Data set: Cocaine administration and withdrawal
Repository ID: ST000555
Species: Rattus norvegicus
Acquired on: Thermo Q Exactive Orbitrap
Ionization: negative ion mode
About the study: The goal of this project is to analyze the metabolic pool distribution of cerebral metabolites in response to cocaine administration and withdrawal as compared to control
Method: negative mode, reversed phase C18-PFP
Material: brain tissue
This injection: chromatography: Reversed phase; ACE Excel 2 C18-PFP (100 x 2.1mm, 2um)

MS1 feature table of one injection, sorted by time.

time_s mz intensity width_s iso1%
37 132.0 1.7e5 2 -
37 140.0 1.4e5 2 7
37 238.0 8.3e4 2 7
37 128.0 7.7e4 2 -
37 333.1 2.3e6 2 10
37 146.0 2.0e6 2 -
37 102.0 1.4e5 2 -
37 289.1 8.5e4 2 29
37 218.0 8.4e4 2 -
37 329.0 7.0e4 2 -
37 287.0 5.9e4 2 -
37 399.1 5.5e4 3 -
37 666.9 4.9e4 2 -
37 469.9 4.9e4 2 10
37 475.9 4.5e4 2 -
37 193.1 4.2e4 2 -
38 195.1 1.9e6 2 7
38 390.9 2.3e5 2 -
38 308.1 5.3e4 4 -
38 165.0 2.5e5 2 6
38 135.1 1.7e5 2 -
39 271.0 4.4e4 2 -
39 245.0 2.0e5 2 14
39 104.0 1.9e5 2 -
39 236.1 9.4e4 2 -
39 329.9 4.4e4 2 -
39 224.0 4.3e4 4 -
39 208.0 4.1e4 5 -
39 89.0 1.7e6 2 4
39 124.0 4.6e5 4 6
39 335.9 7.3e4 2 -
39 267.0 5.7e4 4 -
39 407.7 4.6e4 2 -
39 282.9 4.4e4 2 -
40 214.1 8.0e5 2 9
40 88.0 3.7e5 2 -
40 145.0 2.1e5 3 -
40 311.0 6.4e4 2 26
40 229.0 6.2e4 2 -
40 252.1 4.7e4 3 -
40 291.1 4.5e4 2 -
40 118.0 6.2e5 2 -
40 305.1 2.9e5 2 15
40 400.9 1.0e5 2 39
40 269.1 1.0e5 2 -
40 275.1 7.6e4 2 -
40 276.1 6.0e4 2 -
40 298.1 3.4e5 2 19
40 393.9 1.6e5 2 27
40 286.1 1.2e5 2 -
40 268.0 1.1e5 2 -
40 318.1 1.0e5 2 29
40 304.1 8.5e4 3 -
40 260.9 6.3e4 4 -
40 270.0 4.8e4 2 -
40 123.2 4.7e4 2 -
41 179.0 2.1e6 2 7
41 186.1 8.4e5 2 11
41 366.0 5.1e5 2 14
41 185.1 3.9e5 2 -
41 359.0 3.7e5 2 20
41 119.0 2.3e5 2 5
41 373.1 2.2e5 2 27
41 325.1 2.1e5 2 25
41 161.0 2.0e5 3 5
41 332.2 2.0e5 2 -
41 365.2 1.6e5 2 -
41 101.0 1.5e5 2 -
41 113.1 1.3e5 2 12
41 404.0 1.1e5 2 -
41 117.0 8.1e4 4 -
41 372.1 8.1e4 2 -
41 143.1 7.6e4 2 -
41 232.1 7.0e4 3 21
41 149.0 6.4e4 2 -
41 279.0 6.1e4 2 -
41 93.1 6.1e4 2 -
41 402.9 4.2e4 2 -
41 184.2 1.2e5 2 -
41 396.9 8.5e4 2 -
41 435.9 7.5e4 2 24
41 225.0 6.9e4 2 -
41 262.9 6.5e4 3 -
42 344.0 2.9e5 2 16
42 164.0 2.8e5 2 -
42 351.1 2.0e5 2 -
42 250.0 7.8e4 2 -
42 155.1 3.4e5 2 6
42 376.1 1.6e5 2 -
42 308.0 1.4e5 2 18
42 87.0 1.2e5 2 -
42 346.9 1.2e5 2 -
42 315.2 1.0e5 2 13
42 353.0 8.0e4 2 -
43 173.1 4.0e5 2 9
43 128.0 3.3e5 2 -
43 165.1 6.4e4 2 -
43 357.0 7.6e4 2 -
43 540.6 5.6e4 1 -
43 502.1 5.5e4 2 -
43 688.9 4.1e4 2 -
43 167.0 4.8e6 2 6
43 335.0 1.8e6 2 13
43 670.5 9.9e4 2 20
43 515.1 9.7e4 4 20
43 676.4 6.4e4 2 -
44 773.4 7.3e4 2 -
44 321.9 5.0e4 2 -
44 91.0 2.6e6 2 3
44 154.0 5.0e5 3 -
44 135.0 4.6e5 2 6
44 509.0 3.2e5 2 23
44 183.0 9.1e4 2 -
44 438.1 6.3e4 3 19
45 496.0 2.0e5 2 23
45 161.0 1.3e5 3 8
45 612.0 1.1e5 2 23
45 953.9 8.5e4 2 49
45 715.0 6.4e4 2 39
45 323.1 5.7e4 3 -
45 386.9 4.9e4 3 -
45 341.0 6.0e5 3 14
45 683.0 2.2e5 2 27
45 786.0 8.7e4 2 27
45 207.8 5.2e4 3 -
45 889.0 5.0e4 2 38
45 221.1 4.8e4 3 -
45 114.0 6.0e5 2 6
45 375.0 9.0e4 2 -
46 166.0 7.0e4 2 -
46 347.0 5.7e4 2 15
46 158.1 4.2e4 2 -
48 408.0 6.2e4 2 22
48 316.1 5.1e4 3 17
49 253.1 1.4e6 3 11
49 507.0 1.9e5 2 17
49 299.1 5.5e4 2 14
49 173.1 1.3e5 2 -
49 427.0 1.2e5 2 23
50 677.1 9.1e4 3 33
50 548.9 5.4e4 4 24
51 503.1 1.0e6 3 18
52 389.1 1.2e5 2 20
52 196.1 5.6e4 2 -
52 197.0 4.2e4 2 9
53 116.0 5.6e5 2 6
54 179.0 1.6e5 2 8
54 222.0 4.5e4 2 14
55 304.0 1.6e5 2 12
55 151.0 5.4e5 2 7
56 817.0 6.6e4 2 28
56 665.1 5.9e5 2 26
56 382.2 2.2e5 2 19
58 415.2 1.4e5 4 17
59 190.0 5.0e4 2 8
61 665.1 5.1e5 3 26
61 283.1 7.4e4 2 11
61 201.1 4.1e4 4 11
62 305.0 7.9e4 2 11
62 226.1 5.2e4 2 17
63 363.0 5.1e4 2 15
63 181.0 1.2e5 3 9
63 111.0 6.8e4 2 -
63 243.1 6.1e4 3 11
63 366.1 4.5e4 2 28
64 192.0 4.5e4 3 -
65 151.0 6.6e5 2 9
65 303.0 5.2e4 2 13
65 148.0 1.9e5 2 8
65 979.1 1.3e5 2 37
65 349.2 1.0e5 2 16
66 976.0 8.6e4 2 39
66 978.5 4.4e4 2 -
66 357.1 4.4e4 4 17
68 755.1 1.8e5 2 23
68 122.0 6.4e4 2 9
68 377.2 5.7e4 2 6
69 827.1 1.1e6 3 29
69 183.0 7.7e4 4 -
69 165.0 4.5e4 5 11
71 299.1 4.7e4 2 12
72 346.1 7.3e4 2 13
75 168.0 7.5e4 2 12
75 135.0 5.7e4 3 8
78 989.2 1.3e6 4 35
78 223.1 6.2e4 2 14
79 242.1 1.5e5 2 -
83 236.1 1.0e5 2 9
83 130.0 6.7e5 2 8
83 818.4 4.0e5 2 31
83 737.4 1.6e5 2 24
84 899.3 2.1e5 2 20
84 901.0 4.8e4 4 -
84 278.1 2.9e5 2 15
84 980.4 2.0e5 2 -
84 557.0 1.8e5 2 26
85 981.0 1.7e5 3 -
85 318.0 1.1e5 2 14
85 521.9 1.9e5 2 28
85 438.0 6.7e4 1 -
